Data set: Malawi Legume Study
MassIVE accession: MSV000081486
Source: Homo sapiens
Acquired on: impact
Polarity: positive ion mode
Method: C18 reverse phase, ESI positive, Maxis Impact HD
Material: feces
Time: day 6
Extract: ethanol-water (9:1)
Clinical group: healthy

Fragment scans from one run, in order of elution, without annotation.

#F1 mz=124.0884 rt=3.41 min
{Masse 83.058, Int. 8 | Masse 99.937, Int. 7 | Masse 109.146, Int. 8 | Masse 119.020, Int. 10 | Masse 124.087, Int. 100}

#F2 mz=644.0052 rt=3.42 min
{Masse 205.125, Int. 9 | Masse 249.052, Int. 10 | Masse 305.914, Int. 9 | Masse 320.066, Int. 12 | Masse 394.943, Int. 10 | Masse 414.232, Int. 9 | Masse 431.332, Int. 12 | Masse 486.713, Int. 8 | Masse 498.253, Int. 8 | Masse 524.823, Int. 9 | Masse 564.066, Int. 9 | Masse 567.481, Int. 8 | Masse 575.130, Int. 10 | Masse 644.010, Int. 100}

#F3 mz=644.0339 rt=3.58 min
{Masse 83.009, Int. 63 | Masse 195.974, Int. 60 | Masse 229.098, Int. 51 | Masse 248.810, Int. 49 | Masse 278.914, Int. 67 | Masse 305.869, Int. 53 | Masse 329.927, Int. 53 | Masse 397.318, Int. 100 | Masse 416.191, Int. 56 | Masse 428.780, Int. 77 | Masse 457.044, Int. 65 | Masse 602.012, Int. 60 | Masse 616.888, Int. 65 | Masse 634.240, Int. 53}

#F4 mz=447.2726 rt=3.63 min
{Masse 97.065, Int. 8 | Masse 102.989, Int. 11 | Masse 153.126, Int. 8 | Masse 159.015, Int. 10 | Masse 191.048, Int. 7 | Masse 263.016, Int. 8 | Masse 271.178, Int. 9 | Masse 296.054, Int. 8 | Masse 304.937, Int. 9 | Masse 309.059, Int. 9 | Masse 336.015, Int. 10 | Masse 367.081, Int. 9 | Masse 445.234, Int. 11 | Masse 447.266, Int. 100}

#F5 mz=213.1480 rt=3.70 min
{Masse 81.068, Int. 6 | Masse 95.060, Int. 5 | Masse 96.093, Int. 8 | Masse 112.088, Int. 13 | Masse 118.984, Int. 6 | Masse 138.104, Int. 5 | Masse 159.122, Int. 7 | Masse 162.008, Int. 16 | Masse 180.090, Int. 5 | Masse 189.977, Int. 6 | Masse 193.093, Int. 7 | Masse 195.052, Int. 6 | Masse 195.128, Int. 12 | Masse 213.148, Int. 100}

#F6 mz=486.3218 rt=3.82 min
{Masse 81.069, Int. 12 | Masse 86.099, Int. 13 | Masse 113.065, Int. 14 | Masse 139.160, Int. 12 | Masse 169.144, Int. 12 | Masse 181.100, Int. 12 | Masse 224.927, Int. 12 | Masse 279.133, Int. 12 | Masse 344.200, Int. 12 | Masse 359.157, Int. 13 | Masse 395.311, Int. 12 | Masse 413.302, Int. 12 | Masse 433.247, Int. 13 | Masse 486.320, Int. 100}

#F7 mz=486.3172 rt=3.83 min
{Masse 123.105, Int. 10 | Masse 178.086, Int. 11 | Masse 217.127, Int. 9 | Masse 229.946, Int. 10 | Masse 254.850, Int. 10 | Masse 255.219, Int. 13 | Masse 307.235, Int. 9 | Masse 325.205, Int. 12 | Masse 359.160, Int. 24 | Masse 360.135, Int. 11 | Masse 400.740, Int. 13 | Masse 463.191, Int. 12 | Masse 471.736, Int. 11 | Masse 486.324, Int. 100}

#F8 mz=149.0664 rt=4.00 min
{Masse 105.034, Int. 100 | Masse 130.067, Int. 59}

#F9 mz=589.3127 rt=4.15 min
{Masse 283.147, Int. 5 | Masse 318.161, Int. 6 | Masse 333.183, Int. 7 | Masse 343.166, Int. 100 | Masse 344.174, Int. 26 | Masse 346.196, Int. 9 | Masse 390.178, Int. 4 | Masse 404.196, Int. 5 | Masse 464.218, Int. 12 | Masse 465.225, Int. 18 | Masse 466.226, Int. 19 | Masse 467.250, Int. 15 | Masse 587.285, Int. 16 | Masse 589.305, Int. 29}

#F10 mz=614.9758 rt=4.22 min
{Masse 89.060, Int. 63 | Masse 102.068, Int. 14 | Masse 117.090, Int. 19 | Masse 124.081, Int. 67 | Masse 133.088, Int. 100 | Masse 146.093, Int. 38 | Masse 155.102, Int. 25 | Masse 168.104, Int. 23 | Masse 177.114, Int. 54 | Masse 188.103, Int. 19 | Masse 190.122, Int. 19 | Masse 221.141, Int. 32 | Masse 232.127, Int. 15 | Masse 589.275, Int. 13}

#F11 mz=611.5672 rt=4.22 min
{Masse 80.054, Int. 18 | Masse 89.059, Int. 100 | Masse 133.086, Int. 55 | Masse 144.071, Int. 13 | Masse 146.096, Int. 41 | Masse 155.100, Int. 19 | Masse 166.091, Int. 23 | Masse 168.108, Int. 17 | Masse 177.114, Int. 48 | Masse 188.103, Int. 25 | Masse 190.123, Int. 24 | Masse 221.137, Int. 12 | Masse 232.133, Int. 13 | Masse 254.143, Int. 14}

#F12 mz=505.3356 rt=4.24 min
{Masse 80.054, Int. 2 | Masse 117.090, Int. 4 | Masse 133.083, Int. 3 | Masse 171.112, Int. 2 | Masse 181.102, Int. 2 | Masse 279.179, Int. 2 | Masse 316.944, Int. 2 | Masse 323.066, Int. 2 | Masse 352.223, Int. 3 | Masse 366.946, Int. 3 | Masse 389.274, Int. 3 | Masse 401.343, Int. 2 | Masse 445.219, Int. 3 | Masse 505.337, Int. 100}

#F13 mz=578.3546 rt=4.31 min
{Masse 80.055, Int. 23 | Masse 87.046, Int. 16 | Masse 89.060, Int. 86 | Masse 102.069, Int. 42 | Masse 117.090, Int. 14 | Masse 124.081, Int. 27 | Masse 133.086, Int. 100 | Masse 146.095, Int. 50 | Masse 155.102, Int. 44 | Masse 168.108, Int. 37 | Masse 177.112, Int. 70 | Masse 199.129, Int. 25 | Masse 221.137, Int. 20 | Masse 309.192, Int. 13}

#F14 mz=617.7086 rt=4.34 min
{Masse 89.060, Int. 100 | Masse 124.083, Int. 48 | Masse 133.088, Int. 93 | Masse 144.079, Int. 34 | Masse 146.095, Int. 32 | Masse 166.089, Int. 32 | Masse 177.113, Int. 92 | Masse 204.977, Int. 29 | Masse 245.938, Int. 45 | Masse 247.932, Int. 32 | Masse 269.938, Int. 38 | Masse 289.946, Int. 30 | Masse 540.009, Int. 53 | Masse 558.020, Int. 32}

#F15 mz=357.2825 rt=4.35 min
{Masse 93.067, Int. 7 | Masse 113.063, Int. 6 | Masse 135.118, Int. 7 | Masse 142.975, Int. 6 | Masse 147.118, Int. 10 | Masse 175.144, Int. 6 | Masse 215.181, Int. 13 | Masse 220.940, Int. 6 | Masse 246.152, Int. 6 | Masse 313.187, Int. 10 | Masse 325.682, Int. 7 | Masse 326.078, Int. 6 | Masse 345.971, Int. 6 | Masse 357.281, Int. 100}

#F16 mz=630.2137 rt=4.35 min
{Masse 80.055, Int. 18 | Masse 87.042, Int. 15 | Masse 89.060, Int. 76 | Masse 102.068, Int. 45 | Masse 124.080, Int. 41 | Masse 131.073, Int. 12 | Masse 133.088, Int. 100 | Masse 146.095, Int. 18 | Masse 155.100, Int. 11 | Masse 177.113, Int. 39 | Masse 190.116, Int. 11 | Masse 199.126, Int. 16 | Masse 221.140, Int. 26 | Masse 222.145, Int. 13}

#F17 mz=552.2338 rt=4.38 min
{Masse 80.052, Int. 15 | Masse 89.057, Int. 19 | Masse 102.069, Int. 16 | Masse 124.080, Int. 38 | Masse 133.084, Int. 27 | Masse 168.108, Int. 18 | Masse 395.231, Int. 24 | Masse 396.233, Int. 14 | Masse 413.238, Int. 39 | Masse 431.252, Int. 17 | Masse 493.193, Int. 26 | Masse 511.208, Int. 20 | Masse 529.214, Int. 100 | Masse 530.226, Int. 20}

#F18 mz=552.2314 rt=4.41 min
{Masse 188.024, Int. 6 | Masse 280.347, Int. 6 | Masse 395.232, Int. 10 | Masse 413.239, Int. 16 | Masse 431.250, Int. 11 | Masse 493.193, Int. 21 | Masse 495.200, Int. 8 | Masse 501.781, Int. 5 | Masse 511.154, Int. 5 | Masse 511.206, Int. 20 | Masse 512.202, Int. 6 | Masse 529.215, Int. 100 | Masse 530.223, Int. 18 | Masse 531.206, Int. 7}

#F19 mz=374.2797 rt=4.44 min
{Masse 83.083, Int. 12 | Masse 107.088, Int. 15 | Masse 123.080, Int. 17 | Masse 135.120, Int. 21 | Masse 143.084, Int. 13 | Masse 147.121, Int. 20 | Masse 149.138, Int. 16 | Masse 159.117, Int. 28 | Masse 161.135, Int. 35 | Masse 199.150, Int. 14 | Masse 319.245, Int. 13 | Masse 355.266, Int. 100 | Masse 356.272, Int. 38 | Masse 357.289, Int. 22}

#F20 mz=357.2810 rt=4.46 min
{Masse 95.084, Int. 7 | Masse 109.101, Int. 11 | Masse 123.118, Int. 7 | Masse 147.116, Int. 15 | Masse 161.133, Int. 10 | Masse 185.136, Int. 7 | Masse 195.137, Int. 11 | Masse 201.164, Int. 10 | Masse 221.153, Int. 10 | Masse 247.173, Int. 11 | Masse 257.224, Int. 7 | Masse 261.186, Int. 8 | Masse 275.199, Int. 9 | Masse 357.282, Int. 100}

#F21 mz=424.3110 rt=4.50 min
{Masse 159.116, Int. 16 | Masse 173.136, Int. 11 | Masse 259.120, Int. 12 | Masse 261.166, Int. 9 | Masse 335.238, Int. 17 | Masse 353.217, Int. 11 | Masse 353.250, Int. 22 | Masse 354.266, Int. 9 | Masse 371.260, Int. 100 | Masse 372.264, Int. 37 | Masse 373.277, Int. 10 | Masse 415.707, Int. 12 | Masse 422.339, Int. 12 | Masse 424.307, Int. 45}

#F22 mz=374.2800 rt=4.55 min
{Masse 145.102, Int. 6 | Masse 159.119, Int. 6 | Masse 185.134, Int. 4 | Masse 199.150, Int. 6 | Masse 213.165, Int. 6 | Masse 227.182, Int. 5 | Masse 239.182, Int. 10 | Masse 245.155, Int. 7 | Masse 254.205, Int. 6 | Masse 273.186, Int. 4 | Masse 337.255, Int. 6 | Masse 355.266, Int. 100 | Masse 356.269, Int. 29 | Masse 374.280, Int. 11}

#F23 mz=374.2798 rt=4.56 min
{Masse 145.103, Int. 6 | Masse 159.118, Int. 6 | Masse 185.134, Int. 4 | Masse 199.150, Int. 5 | Masse 213.165, Int. 6 | Masse 227.181, Int. 4 | Masse 239.182, Int. 10 | Masse 245.156, Int. 7 | Masse 254.205, Int. 6 | Masse 273.187, Int. 4 | Masse 337.255, Int. 6 | Masse 355.266, Int. 100 | Masse 356.269, Int. 29 | Masse 374.280, Int. 10}

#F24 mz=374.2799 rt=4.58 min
{Masse 145.103, Int. 4 | Masse 159.119, Int. 7 | Masse 185.133, Int. 4 | Masse 199.150, Int. 6 | Masse 213.167, Int. 6 | Masse 227.181, Int. 4 | Masse 239.181, Int. 7 | Masse 245.156, Int. 7 | Masse 254.205, Int. 4 | Masse 273.187, Int. 3 | Masse 337.256, Int. 6 | Masse 355.266, Int. 100 | Masse 356.268, Int. 28 | Masse 374.280, Int. 10}

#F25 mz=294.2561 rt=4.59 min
{Masse 85.027, Int. 5 | Masse 95.060, Int. 42 | Masse 107.079, Int. 5 | Masse 112.087, Int. 49 | Masse 145.052, Int. 6 | Masse 161.075, Int. 5 | Masse 192.953, Int. 8 | Masse 224.101, Int. 5 | Masse 224.123, Int. 13 | Masse 233.137, Int. 8 | Masse 242.133, Int. 19 | Masse 243.136, Int. 5 | Masse 277.184, Int. 16 | Masse 294.258, Int. 100}

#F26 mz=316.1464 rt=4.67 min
{Masse 105.035, Int. 16 | Masse 120.084, Int. 8 | Masse 124.075, Int. 10 | Masse 149.060, Int. 100 | Masse 150.066, Int. 14 | Masse 180.106, Int. 65 | Masse 204.037, Int. 10 | Masse 214.083, Int. 9 | Masse 222.047, Int. 8 | Masse 240.057, Int. 10 | Masse 241.058, Int. 6 | Masse 297.263, Int. 7 | Masse 303.180, Int. 20 | Masse 309.142, Int. 6}

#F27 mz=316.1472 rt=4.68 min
{Masse 105.036, Int. 18 | Masse 134.099, Int. 11 | Masse 149.060, Int. 100 | Masse 150.065, Int. 18 | Masse 180.102, Int. 90 | Masse 181.105, Int. 22 | Masse 204.035, Int. 20 | Masse 206.030, Int. 11 | Masse 223.045, Int. 15 | Masse 240.060, Int. 41 | Masse 258.069, Int. 27 | Masse 303.135, Int. 12 | Masse 303.176, Int. 20 | Masse 316.152, Int. 23}

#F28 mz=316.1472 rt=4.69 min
{Masse 105.034, Int. 12 | Masse 124.075, Int. 24 | Masse 149.061, Int. 75 | Masse 166.090, Int. 12 | Masse 178.061, Int. 10 | Masse 180.049, Int. 6 | Masse 180.103, Int. 100 | Masse 181.060, Int. 7 | Masse 222.043, Int. 14 | Masse 240.060, Int. 28 | Masse 258.068, Int. 15 | Masse 272.172, Int. 7 | Masse 303.177, Int. 18 | Masse 304.173, Int. 12}

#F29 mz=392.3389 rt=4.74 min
{Masse 95.059, Int. 48 | Masse 112.064, Int. 12 | Masse 112.087, Int. 83 | Masse 148.008, Int. 15 | Masse 152.120, Int. 13 | Masse 229.061, Int. 9 | Masse 241.942, Int. 9 | Masse 275.862, Int. 12 | Masse 286.190, Int. 9 | Masse 301.089, Int. 15 | Masse 354.259, Int. 12 | Masse 356.900, Int. 13 | Masse 374.321, Int. 100 | Masse 375.320, Int. 59}

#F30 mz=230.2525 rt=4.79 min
{Masse 148.086, Int. 69 | Masse 163.072, Int. 100 | Masse 188.118, Int. 66 | Masse 195.033, Int. 60 | Masse 205.042, Int. 51 | Masse 206.979, Int. 86 | Masse 207.059, Int. 57 | Masse 212.157, Int. 51 | Masse 220.024, Int. 69}
